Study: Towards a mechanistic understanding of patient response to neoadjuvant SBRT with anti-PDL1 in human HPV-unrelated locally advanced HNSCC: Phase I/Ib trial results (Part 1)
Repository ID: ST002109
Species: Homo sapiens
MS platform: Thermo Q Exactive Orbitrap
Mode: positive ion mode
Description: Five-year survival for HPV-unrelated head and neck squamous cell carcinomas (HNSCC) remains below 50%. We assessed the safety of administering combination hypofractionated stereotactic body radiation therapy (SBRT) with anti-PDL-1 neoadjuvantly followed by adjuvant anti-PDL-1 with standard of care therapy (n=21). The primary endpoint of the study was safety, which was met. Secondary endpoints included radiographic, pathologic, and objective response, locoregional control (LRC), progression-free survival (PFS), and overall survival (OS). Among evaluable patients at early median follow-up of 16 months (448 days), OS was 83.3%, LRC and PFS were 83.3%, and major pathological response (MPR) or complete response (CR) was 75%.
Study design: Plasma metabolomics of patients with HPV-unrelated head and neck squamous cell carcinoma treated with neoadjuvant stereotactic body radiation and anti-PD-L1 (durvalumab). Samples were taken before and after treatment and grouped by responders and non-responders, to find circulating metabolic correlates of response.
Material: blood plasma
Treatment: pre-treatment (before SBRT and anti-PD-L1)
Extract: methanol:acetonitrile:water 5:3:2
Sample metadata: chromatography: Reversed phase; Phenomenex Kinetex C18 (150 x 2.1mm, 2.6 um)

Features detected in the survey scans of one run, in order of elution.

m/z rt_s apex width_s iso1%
168.123 104 7.1e4 5 -
354.012 104 6.6e4 8 -
120.045 104 6.4e4 2 -
125.060 104 6.3e4 3 -
168.077 104 5.9e4 66 -
447.117 104 5.6e4 5 -
75.101 104 5.5e4 5 -
684.202 104 5.1e4 7 -
169.097 104 5.1e4 5 -
612.162 104 4.8e4 13 -
184.097 104 4.2e4 14 -
158.118 104 2.8e5 2 -
102.128 104 2.5e5 5 -
638.099 104 2.4e5 6 28
304.175 104 2.4e5 6 -
171.149 104 2.2e5 16 -
302.019 104 2.1e5 9 -
217.082 104 2.1e5 11 -
129.055 104 1.6e5 23 -
69.046 104 1.6e5 58 -
203.066 104 1.4e5 9 -
378.041 104 1.3e5 6 -
354.040 104 1.1e5 6 -
233.077 104 1.0e5 9 -
174.149 104 1.0e5 6 -
335.110 104 1.0e5 1 -
196.060 104 9.8e4 2 -
72.045 104 9.0e4 16 -
169.122 104 8.6e4 4 -
94.546 104 8.2e4 6 -
227.064 104 7.0e4 13 -
109.522 104 5.9e4 5 -
629.105 104 5.3e4 5 -
81.071 104 5.2e4 64 -
652.338 104 2.8e5 1 -
262.038 104 2.5e5 2 -
81.521 104 2.3e5 47 -
273.206 104 2.0e5 2 -
349.183 104 1.8e5 2 -
247.092 104 1.7e5 9 -
390.139 104 1.6e5 1 -
365.157 104 1.3e5 1 -
178.084 104 1.3e5 16 -
264.180 104 1.3e5 4 -
124.087 104 1.2e5 7 -
656.225 104 1.1e5 8 67
164.067 104 1.0e5 5 -
135.102 104 9.0e4 3 -
332.206 104 8.7e4 4 -
383.983 104 8.5e4 3 -
158.096 104 8.4e4 2 -
143.107 104 7.4e4 3 -
183.102 104 7.4e4 4 -
151.112 104 7.1e4 6 -
175.071 104 7.0e4 9 -
285.040 104 6.3e4 6 -
116.053 104 6.2e4 5 -
169.086 104 6.2e4 66 -
151.075 104 5.9e4 63 -
406.138 104 4.7e4 13 -
117.066 104 4.7e4 64 -
247.144 105 3.0e5 2 -
123.041 105 2.3e5 7 -
337.014 105 1.9e5 9 -
102.536 105 1.3e5 6 -
154.086 105 1.0e5 68 -
127.075 105 9.2e4 6 -
186.112 105 7.6e4 2 -
149.071 105 7.6e4 6 -
99.081 105 7.5e4 4 -
123.081 105 6.9e4 5 -
98.072 105 6.6e4 56 -
301.118 105 6.0e4 2 -
155.070 105 5.3e4 64 -
166.026 105 5.3e4 6 -
137.060 105 4.9e4 23 -
268.104 105 2.5e5 36 -
128.107 105 2.3e5 2 -
355.160 105 2.1e5 1 -
331.054 105 2.1e5 8 -
409.183 105 2.0e5 1 -
342.015 105 1.6e5 9 -
139.075 105 1.6e5 2 -
80.050 105 1.3e5 6 -
223.988 105 1.3e5 7 -
97.992 105 1.2e5 7 -
195.993 105 1.0e5 16 -
167.107 105 9.0e4 5 -
245.186 105 8.6e4 1 -
112.018 105 8.1e4 5 -
237.096 105 7.6e4 10 -
167.999 105 7.3e4 6 -
145.097 105 5.7e4 12 -
459.280 105 2.9e5 1 -
429.233 105 2.7e5 2 -
130.159 105 2.6e5 3 -
218.139 105 1.5e5 2 -
82.066 105 8.5e4 5 -
73.533 105 6.5e4 8 -
153.127 105 6.5e4 7 -
141.066 105 5.2e4 19 -
114.128 106 1.9e5 1 -
564.359 106 2.5e5 2 -
504.265 106 2.5e5 2 -
829.695 106 2.2e5 3 -
943.051 106 2.2e5 1 -
197.128 106 2.0e5 2 -
184.133 106 1.5e5 2 -
663.858 106 1.4e5 1 -
190.090 106 1.0e5 2 -
829.946 106 2.4e5 1 -
829.820 106 2.4e5 2 -
829.570 106 1.7e5 2 -
664.260 106 1.6e5 1 -
340.259 106 1.5e5 1 -
578.338 106 1.1e5 1 -
243.134 106 8.5e4 1 -
663.958 107 2.8e5 1 -
664.158 107 2.0e5 2 -
737.398 107 1.7e5 2 200
153.091 107 1.1e5 5 -
304.212 107 2.9e5 2 -
260.186 107 2.9e5 2 -
118.065 107 2.7e5 3 -
125.096 107 1.4e5 1 -
124.112 107 1.3e5 1 -
171.138 107 1.3e5 3 -
105.034 107 2.0e5 2 -
292.102 108 2.0e5 4 -
366.139 108 1.9e5 2 -
121.029 108 1.8e5 3 -
739.810 109 2.5e5 3 -
759.887 109 2.0e5 2 -
337.062 109 1.2e5 15 -
308.176 109 1.6e5 2 -
239.091 109 2.3e5 2 -
185.165 109 2.1e5 2 -
155.107 109 1.6e5 3 -
143.034 109 1.4e5 10 -
240.180 109 1.4e5 3 -
154.086 109 1.3e5 3 -
186.539 109 1.3e5 3 -
184.133 110 2.2e5 2 -
452.206 110 1.8e5 2 -
174.149 110 2.0e5 3 -
109.102 110 1.8e5 3 -
147.076 110 1.7e5 7 -
154.990 110 1.6e5 5 -
227.154 110 1.6e5 2 -
110.060 110 1.5e5 8 -
102.536 110 1.4e5 4 -
271.165 110 1.2e5 2 -
75.056 110 1.1e5 8 -
136.076 110 1.1e5 4 -
104.071 110 1.0e5 6 -
169.134 110 9.7e4 2 -
141.091 110 7.6e4 3 -
215.128 110 7.3e4 7 -
390.111 110 7.1e4 8 -
176.055 110 7.0e4 1 -
99.045 110 6.7e4 7 -
514.348 111 1.8e5 2 -
251.185 111 1.8e5 3 -
339.228 111 1.6e5 2 -
164.067 111 1.5e5 4 -
302.019 111 1.3e5 6 -
367.991 111 1.2e5 5 -
371.327 111 1.1e5 4 -
341.243 111 1.0e5 3 -
90.092 111 1.0e5 7 -
638.099 111 9.3e4 3 -
125.986 111 8.5e4 4 -
153.091 111 7.5e4 6 -
171.138 111 7.4e4 7 -
171.101 111 7.2e4 3 -
156.991 111 7.1e4 6 -
123.081 111 7.1e4 8 -
369.025 111 6.1e4 4 -
114.063 111 5.8e4 7 -
703.213 111 5.7e4 6 -
159.084 111 5.1e4 8 -
111.021 111 2.1e5 9 -
72.082 111 1.9e5 7 -
378.041 111 1.4e5 5 -
206.081 111 1.4e5 3 -
127.112 111 1.3e5 6 -
81.071 111 1.1e5 3 -
203.066 111 1.1e5 5 -
95.044 111 1.0e5 6 -
300.217 111 9.7e4 2 -
378.240 111 9.6e4 5 -
94.546 111 9.4e4 2 -
72.045 111 9.0e4 5 -
264.090 111 8.8e4 7 -
236.149 111 8.0e4 7 -
233.077 111 8.0e4 6 -
299.233 111 7.9e4 1 -
173.078 111 7.5e4 3 -
82.066 111 7.5e4 6 -
446.120 111 7.4e4 9 -
434.169 111 6.6e4 3 -
183.102 111 6.0e4 6 -
121.101 111 5.7e4 8 -
139.075 111 5.5e4 6 -
124.051 111 5.4e4 6 -
137.096 111 5.3e4 3 -
528.364 111 2.8e5 2 29
69.046 111 1.7e5 7 -
115.039 111 1.5e5 8 -
186.149 111 1.5e5 2 -
165.031 111 1.5e5 8 -
550.346 111 1.3e5 2 -
90.527 111 1.2e5 4 -
135.117 111 1.1e5 6 -
337.014 111 1.1e5 6 -
264.180 111 1.1e5 6 -
208.039 111 9.7e4 5 -
199.180 111 9.5e4 3 -
125.071 111 9.3e4 7 -
154.123 111 8.0e4 4 -
95.086 111 7.7e4 6 -
196.154 111 7.7e4 2 -
195.138 111 7.4e4 8 -
187.134 111 6.5e4 9 -
158.081 111 6.0e4 8 -
114.559 111 5.2e4 5 -
582.207 112 2.7e5 6 51
304.175 112 2.4e5 7 -
312.216 112 2.3e5 2 -
302.232 112 2.1e5 3 -
146.060 112 1.9e5 4 -
342.015 112 1.8e5 7 -
508.188 112 1.7e5 6 43
480.157 112 1.7e5 7 -
86.097 112 1.7e5 7 -
186.222 112 1.6e5 2 -
151.035 112 1.5e5 4 -
102.092 112 1.5e5 14 -
83.081 112 1.5e5 7 -
656.225 112 1.4e5 6 -
332.206 112 1.2e5 6 -
315.133 112 1.2e5 3 -
198.149 112 1.2e5 3 -
149.045 112 1.2e5 6 -
283.263 112 1.2e5 7 -
241.191 112 1.1e5 2 -
181.072 112 1.1e5 3 -
537.149 112 1.1e5 7 -
573.422 112 1.1e5 2 -
97.992 112 1.0e5 5 -
103.051 112 1.0e5 9 -
182.985 112 1.0e5 4 -
299.062 112 9.7e4 6 -
85.068 112 9.5e4 3 -
167.999 112 9.4e4 5 -
340.173 112 9.3e4 3 -
111.520 112 8.7e4 3 -
229.143 112 8.4e4 5 -
311.233 112 8.3e4 3 -
167.107 112 7.8e4 7 -
372.022 112 7.8e4 4 -
216.159 112 7.5e4 2 -
180.044 112 7.5e4 4 -
125.082 112 6.8e4 7 -
271.227 112 6.8e4 10 -
356.069 112 6.6e4 6 -
322.077 112 6.6e4 5 -
167.055 112 6.3e4 6 -
330.227 112 6.2e4 5 -
112.076 112 6.2e4 6 -
610.183 112 6.1e4 8 -
127.075 112 6.0e4 6 -
145.122 112 5.9e4 3 -
142.086 112 5.8e4 4 -
139.112 112 5.8e4 6 -
188.128 112 5.7e4 7 -
107.086 112 5.7e4 4 -
223.180 112 5.4e4 2 -
151.061 112 5.2e4 8 -
147.056 112 5.1e4 3 -
200.037 112 2.4e5 2 -
354.071 112 2.0e5 4 -
199.169 112 1.3e5 5 -
128.107 112 1.3e5 6 -
80.050 112 1.2e5 9 -
477.148 112 1.1e5 2 -
131.534 112 9.8e4 10 -
139.050 112 9.2e4 4 -
468.262 112 6.9e4 2 -
197.154 112 4.9e4 8 -
373.097 113 1.6e5 9 -
112.018 113 1.1e5 7 -
584.204 113 8.3e4 6 -
223.169 113 8.1e4 4 -
143.082 113 7.6e4 6 -
657.226 113 7.6e4 6 -
139.988 113 4.7e4 2 -
176.071 113 2.2e5 3 -
212.164 113 1.5e5 4 -
294.242 113 1.4e5 3 -
225.060 113 1.2e5 8 -
375.321 113 1.1e5 3 -
309.227 113 9.4e4 3 -
313.248 113 8.8e4 3 -
312.253 113 7.3e4 2 -
288.160 113 6.6e4 4 -
150.128 113 6.5e4 8 -
841.339 113 5.3e4 5 -
207.174 113 5.2e4 2 -
190.050 113 5.0e4 5 -
82.639 114 2.1e5 2 -
83.486 114 1.9e5 4 -
107.071 114 1.3e5 3 -
380.256 114 1.2e5 6 -
228.196 114 1.0e5 3 -
465.127 114 9.4e4 7 -
358.258 114 8.6e4 3 -
255.232 114 8.5e4 10 -
274.183 114 7.7e4 3 -
239.127 114 7.5e4 3 -
207.159 114 6.3e4 4 -
416.072 114 6.3e4 2 -
391.284 114 6.3e4 5 -
212.201 114 5.4e4 4 -
179.107 114 5.3e4 5 -
284.186 114 5.1e4 2 -
338.232 114 5.0e4 2 -
239.077 114 4.6e4 2 -
204.087 114 4.1e4 3 -
151.075 114 4.1e4 4 -
585.270 114 1.4e5 3 34
142.123 114 1.1e5 6 -
171.076 114 9.8e4 11 -
508.376 114 8.4e4 8 -
454.292 114 7.4e4 5 -
478.293 114 7.4e4 5 -
340.212 114 6.2e4 2 -
299.079 114 5.8e4 4 -
539.146 114 3.9e4 4 -
253.216 114 3.7e4 2 -
673.527 114 3.6e4 9 -
210.185 114 1.4e5 2 -
153.066 114 6.0e4 6 -
299.258 114 5.2e4 9 -
267.185 114 4.3e4 2 -
174.128 114 4.3e4 5 -
500.277 115 2.6e5 4 31
81.046 115 2.1e5 9 -
482.324 115 1.5e5 7 -
169.122 115 1.2e5 7 -
89.060 115 1.1e5 6 -
519.138 115 1.1e5 7 46
325.248 115 1.0e5 3 -
95.061 115 9.3e4 12 -
263.029 115 8.3e4 2 -
185.077 115 8.0e4 5 -
516.305 115 7.4e4 3 -
113.035 115 7.2e4 7 -
117.066 115 6.9e4 6 -
706.585 115 6.5e4 4 -
178.086 115 6.5e4 2 -
466.329 115 6.5e4 4 -
731.604 115 6.4e4 7 -
593.157 115 6.4e4 6 -
89.069 115 6.2e4 3 -
166.026 115 6.1e4 4 -
230.175 115 6.0e4 3 -
791.560 115 5.8e4 5 -
130.123 115 4.6e4 6 -
139.148 115 4.5e4 2 -
112.051 115 4.3e4 6 -
103.132 115 4.3e4 6 -
193.122 115 3.8e4 6 -
196.126 115 3.3e4 3 -
200.128 115 3.2e4 3 -
98.985 115 2.0e5 4 -
155.047 115 1.9e5 2 -
140.011 115 1.8e5 4 -
813.683 115 1.8e5 10 61
811.667 115 1.6e5 9 69
759.634 115 1.1e5 10 -
226.216 115 1.1e5 5 -
810.594 115 1.1e5 11 -
543.327 115 1.0e5 5 -
149.060 115 8.8e4 3 -
504.308 115 7.9e4 4 -
211.169 115 7.9e4 5 -
213.185 115 7.0e4 5 -
526.249 115 6.3e4 3 -
269.211 115 6.3e4 9 -
122.097 115 5.9e4 4 -
129.127 115 5.8e4 2 -
297.242 115 5.7e4 8 -
363.216 115 5.4e4 3 -
757.620 115 5.4e4 9 -
87.092 115 3.9e4 2 -
328.248 115 2.4e5 3 -
223.988 115 2.2e5 9 -
125.000 115 1.6e5 8 -
690.562 115 1.1e5 8 -
